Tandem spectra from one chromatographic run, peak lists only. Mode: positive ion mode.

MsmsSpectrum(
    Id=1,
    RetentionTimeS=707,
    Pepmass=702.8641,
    ions={90.9774: 5.8, 142.9409: 2.6, 158.9655: 23.1, 195.0989: 3.2, 209.0795: 2.6, 218.9190: 2.7, 226.9523: 100.0, 227.9573: 2.7, 294.9415: 5.2, 362.9266: 13.8, 396.2170: 3.3, 430.9174: 6.7, 563.4619: 5.2, 564.4727: 4.5, 634.4097: 49.8, 635.4124: 13.1}
)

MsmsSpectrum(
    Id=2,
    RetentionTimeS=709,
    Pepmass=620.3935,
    ions={80.9487: 11.9, 90.9761: 15.4, 142.9397: 95.5, 158.9643: 14.1, 164.9209: 31.5, 216.9235: 26.7, 226.9520: 27.5, 331.9610: 10.5, 382.1976: 29.6, 393.9651: 8.2, 395.9767: 8.1, 413.9784: 15.1, 415.9782: 11.5, 455.9890: 22.3, 476.0030: 17.9, 477.9902: 35.7, 478.9870: 7.9, 540.0043: 82.7, 541.0100: 9.2, 558.0143: 19.0, 620.3937: 100.0}
)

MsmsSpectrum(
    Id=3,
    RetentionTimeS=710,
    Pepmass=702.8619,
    ions={90.9777: 10.5, 158.9640: 26.8, 164.9210: 4.3, 226.9515: 100.0, 227.9552: 4.0, 294.9383: 9.0, 355.0686: 2.4, 362.9266: 18.9, 396.2155: 2.2, 430.9141: 3.1, 634.4099: 52.5, 635.4108: 18.3, 636.4141: 4.9}
)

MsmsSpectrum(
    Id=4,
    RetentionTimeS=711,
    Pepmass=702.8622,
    ions={90.9770: 8.0, 123.0427: 2.1, 158.9644: 22.4, 164.9215: 2.1, 216.9226: 2.2, 226.9522: 100.0, 227.9560: 5.5, 294.9372: 4.7, 362.9263: 17.2, 396.2202: 2.1, 430.9150: 5.1, 634.4097: 35.2, 635.4116: 11.9, 636.4113: 5.3}
)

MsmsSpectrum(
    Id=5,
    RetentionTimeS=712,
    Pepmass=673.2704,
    ions={90.9787: 5.5, 132.9875: 4.1, 142.9387: 27.7, 158.9639: 5.6, 164.9213: 100.0, 200.9531: 15.1, 216.9262: 4.8, 226.9534: 10.3, 232.9095: 30.4, 634.4130: 4.7, 671.5906: 4.9}
)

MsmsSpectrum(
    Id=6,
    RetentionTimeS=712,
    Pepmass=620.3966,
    ions={90.9772: 24.6, 142.9390: 74.5, 158.9662: 20.8, 164.9223: 29.0, 216.9226: 41.6, 226.9496: 33.8, 289.9485: 7.3, 331.9508: 17.9, 333.9482: 11.4, 382.2029: 18.6, 393.9660: 19.0, 395.9638: 7.3, 413.9780: 12.0, 455.9920: 12.9, 475.9999: 16.5, 477.9856: 35.3, 540.0063: 96.6, 541.0096: 8.7, 558.0182: 26.7, 559.0268: 8.4, 617.3330: 9.3, 620.3916: 100.0}
)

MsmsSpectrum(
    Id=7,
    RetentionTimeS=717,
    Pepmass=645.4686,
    ions={90.9770: 10.3, 142.9393: 17.8, 158.9640: 10.3, 164.9209: 55.4, 193.0876: 4.3, 226.9522: 12.8, 232.9094: 11.3, 577.4803: 100.0, 578.4837: 43.8, 642.5847: 4.9}
)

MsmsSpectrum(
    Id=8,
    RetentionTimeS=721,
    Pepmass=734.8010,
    ions={90.9774: 13.3, 158.9662: 29.7, 226.9519: 100.0, 294.9392: 13.6, 362.9272: 12.8, 674.5009: 4.9, 691.5073: 9.2}
)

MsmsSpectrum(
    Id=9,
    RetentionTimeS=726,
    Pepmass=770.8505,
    ions={90.9757: 5.6, 158.9642: 14.1, 216.9246: 2.4, 226.9522: 100.0, 227.9553: 2.6, 294.9375: 7.3, 298.9742: 2.1, 362.9256: 17.3, 363.9294: 2.0, 430.9140: 14.0, 632.5564: 2.0, 634.4118: 18.1, 635.4162: 7.4, 636.4215: 5.0, 702.3849: 2.9}
)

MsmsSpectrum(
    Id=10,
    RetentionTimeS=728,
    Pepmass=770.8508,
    ions={90.9773: 5.6, 158.9645: 28.0, 216.9232: 2.7, 226.9520: 100.0, 227.9567: 4.8, 294.9390: 8.5, 362.9248: 19.3, 430.9117: 12.1, 498.9007: 2.3, 632.5710: 2.5, 634.4113: 25.9, 635.4111: 7.0, 636.4088: 2.8, 702.3817: 2.0}
)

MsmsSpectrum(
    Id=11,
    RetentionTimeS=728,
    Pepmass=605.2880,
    ions={80.9495: 4.8, 90.9790: 3.7, 132.9871: 4.9, 142.9393: 25.0, 158.9655: 9.3, 164.9211: 100.0, 166.9143: 3.4, 200.9530: 21.0, 216.9272: 5.6, 226.9585: 6.2, 336.9275: 8.5, 336.9906: 3.6, 603.4077: 7.7, 603.4651: 3.2}
)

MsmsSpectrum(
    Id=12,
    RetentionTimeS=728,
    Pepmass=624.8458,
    ions={90.9761: 4.2, 158.9642: 12.9, 216.9242: 15.5, 218.9201: 8.8, 226.9521: 34.9, 352.9001: 3.2, 413.9767: 2.7, 475.9950: 2.8, 477.9965: 2.5, 540.0079: 10.4, 541.0060: 2.4, 558.0236: 2.7, 621.3994: 3.4, 622.0283: 100.0, 623.0310: 15.9}
)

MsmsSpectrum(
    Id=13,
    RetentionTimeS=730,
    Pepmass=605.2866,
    ions={90.9772: 5.5, 142.9399: 26.7, 158.9651: 4.6, 163.0748: 3.7, 164.9214: 100.0, 200.9537: 42.7, 216.9246: 5.0, 226.9502: 5.4, 603.3998: 5.0}
)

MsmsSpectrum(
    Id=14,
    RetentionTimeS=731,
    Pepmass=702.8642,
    ions={90.9777: 6.3, 158.9648: 23.8, 226.9521: 100.0, 227.9546: 5.5, 294.9384: 6.0, 362.9264: 14.4, 430.9136: 4.6, 634.4089: 36.3, 635.4086: 12.5, 636.4123: 6.8}
)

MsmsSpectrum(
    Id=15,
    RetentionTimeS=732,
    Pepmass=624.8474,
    ions={90.9773: 11.3, 158.9644: 18.3, 200.9542: 2.0, 216.9228: 20.0, 218.9203: 6.6, 226.9512: 37.3, 331.9559: 2.4, 352.9001: 4.0, 393.9706: 2.1, 475.9951: 3.0, 477.9860: 4.3, 540.0073: 12.8, 541.0175: 2.6, 558.0171: 4.2, 622.0297: 100.0, 623.0289: 21.7}
)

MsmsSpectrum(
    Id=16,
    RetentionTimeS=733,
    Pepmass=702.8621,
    ions={90.9770: 7.3, 158.9651: 21.2, 226.9523: 100.0, 227.9579: 3.5, 294.9387: 4.0, 362.9252: 11.1, 396.2189: 3.1, 430.9173: 6.7, 634.4090: 36.4, 635.4122: 13.0, 636.4167: 5.5}
)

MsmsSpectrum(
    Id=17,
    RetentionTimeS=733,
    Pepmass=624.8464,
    ions={90.9766: 4.2, 142.9374: 2.1, 158.9645: 14.6, 216.9224: 20.7, 218.9204: 9.6, 226.9519: 38.4, 331.9548: 2.1, 351.9598: 2.1, 352.8977: 2.3, 413.9768: 3.1, 455.9871: 2.3, 475.9963: 3.5, 477.9928: 4.8, 540.0069: 17.3, 558.0140: 4.0, 622.0283: 100.0, 622.4158: 2.0, 623.0317: 16.9}
)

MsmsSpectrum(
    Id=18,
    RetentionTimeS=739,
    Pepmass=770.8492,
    ions={90.9764: 4.3, 158.9645: 20.9, 226.9521: 100.0, 227.9575: 3.0, 294.9385: 6.9, 362.9272: 25.6, 430.9138: 12.7, 498.9010: 2.3, 634.4080: 41.3, 635.4125: 15.3, 636.4158: 6.8, 702.3981: 4.2}
)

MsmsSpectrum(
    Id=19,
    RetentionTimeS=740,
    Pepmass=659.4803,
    ions={90.9778: 21.6, 142.9397: 7.9, 158.9626: 23.6, 164.9207: 6.4, 184.8887: 9.7, 200.9524: 7.7, 216.9224: 15.1, 218.9260: 6.1, 226.9515: 41.6, 249.9172: 11.1, 252.8764: 18.1, 317.9068: 8.9, 320.8627: 15.2, 422.2363: 5.8, 488.8622: 5.4, 591.4955: 100.0, 592.5013: 32.4, 593.5034: 10.1}
)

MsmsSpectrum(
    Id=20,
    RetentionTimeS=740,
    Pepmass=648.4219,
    ions={90.9759: 1.5, 142.9388: 4.0, 158.9641: 4.0, 164.9212: 8.7, 200.9540: 1.8, 226.9523: 9.2, 320.8656: 2.0, 330.2385: 2.4, 354.2404: 2.1, 394.2119: 1.4, 396.2169: 1.8, 408.2151: 1.7, 410.2312: 12.7, 411.2346: 4.0, 646.4078: 8.9, 648.4244: 100.0}
)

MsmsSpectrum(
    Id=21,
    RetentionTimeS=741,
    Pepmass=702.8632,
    ions={90.9771: 5.7, 158.9647: 21.0, 226.9522: 100.0, 227.9555: 3.8, 294.9394: 4.5, 362.9267: 18.5, 430.9135: 8.4, 634.4094: 2.3}
)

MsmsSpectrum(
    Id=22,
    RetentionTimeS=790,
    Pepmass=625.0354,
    ions={393.9709: 2.7, 455.9875: 2.2, 475.9952: 2.3, 477.9893: 5.0, 540.0050: 11.8, 558.0157: 4.2, 622.0290: 100.0, 623.0316: 19.3}
)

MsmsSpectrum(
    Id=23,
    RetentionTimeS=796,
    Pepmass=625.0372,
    ions={393.9719: 2.4, 455.9866: 2.1, 475.9936: 2.5, 477.9898: 4.9, 540.0063: 11.9, 558.0172: 3.6, 622.0287: 100.0, 623.0323: 17.8}
)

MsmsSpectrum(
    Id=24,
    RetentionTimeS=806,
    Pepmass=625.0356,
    ions={393.9716: 2.2, 455.9883: 2.1, 475.9931: 2.7, 477.9895: 4.6, 540.0063: 10.8, 558.0172: 3.4, 622.0289: 100.0, 623.0325: 18.8}
)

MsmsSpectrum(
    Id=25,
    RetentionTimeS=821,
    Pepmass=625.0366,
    ions={393.9717: 2.8, 455.9870: 2.6, 475.9944: 2.8, 477.9893: 5.2, 540.0059: 12.5, 558.0158: 3.8, 622.0286: 100.0, 623.0309: 18.4}
)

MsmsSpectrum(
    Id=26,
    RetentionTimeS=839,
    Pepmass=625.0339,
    ions={393.9719: 3.0, 455.9858: 2.4, 475.9945: 2.6, 477.9896: 4.9, 540.0072: 11.6, 558.0172: 3.8, 622.0289: 100.0, 623.0322: 18.3}
)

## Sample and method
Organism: Kyphosus
MS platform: maXis
Study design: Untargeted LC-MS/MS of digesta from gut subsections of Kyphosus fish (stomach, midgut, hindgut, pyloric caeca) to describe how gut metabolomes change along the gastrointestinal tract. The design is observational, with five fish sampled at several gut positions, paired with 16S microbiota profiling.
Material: gut digesta
Extract: 50% MeOH/H2O
Gut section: hindgut 2
Method: polar C18, ESI positive, DDA, maXis HD
Project: Fishgut Samples from Kona June 2019
